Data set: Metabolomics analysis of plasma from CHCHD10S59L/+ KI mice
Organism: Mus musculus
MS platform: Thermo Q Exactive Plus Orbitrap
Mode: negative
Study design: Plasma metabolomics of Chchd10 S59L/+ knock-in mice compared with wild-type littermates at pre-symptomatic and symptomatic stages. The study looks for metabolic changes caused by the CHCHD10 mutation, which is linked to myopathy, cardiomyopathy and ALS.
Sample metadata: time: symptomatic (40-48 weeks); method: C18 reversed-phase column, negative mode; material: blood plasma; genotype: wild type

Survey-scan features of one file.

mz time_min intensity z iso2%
469.318 14.20 2.0e5 1 -
113.023 14.20 1.9e5 - -
132.941 14.20 3.8e5 - -
101.023 14.20 2.1e5 - -
501.384 14.21 3.0e5 1 32
595.364 14.21 1.9e5 - -
579.400 14.21 2.9e5 1 -
184.915 14.22 3.2e5 - -
408.162 14.22 2.3e5 - -
354.302 14.22 2.2e5 - -
405.302 14.22 1.7e5 - -
328.904 14.22 2.2e5 - -
501.321 14.25 2.0e5 1 -
433.333 14.26 9.9e5 1 -
491.323 14.26 5.4e5 1 -
396.892 14.26 2.4e5 - -
802.562 14.26 1.7e5 - -
100.932 14.27 5.5e5 - -
327.255 14.27 2.4e5 1 -
576.864 14.27 1.7e5 - -
306.920 14.27 1.7e5 - -
473.307 14.28 5.7e5 1 -
698.426 14.28 2.4e5 - -
514.894 14.28 6.6e5 - -
582.882 14.28 4.5e5 - -
650.869 14.28 2.9e5 - -
830.593 14.28 2.4e5 - -
146.997 14.28 1.8e5 - -
656.886 14.28 1.8e5 - -
832.608 14.28 1.7e5 1 -
804.577 14.28 1.7e5 - -
440.890 14.29 2.4e5 - -
508.877 14.29 2.1e5 - -
372.902 14.29 2.0e5 - -
145.923 14.29 2.7e5 - -
636.389 14.30 7.8e5 1 -
509.397 14.30 1.8e5 - -
114.933 14.31 6.1e5 - -
552.368 14.31 5.1e5 1 -
115.932 14.31 2.6e5 - -
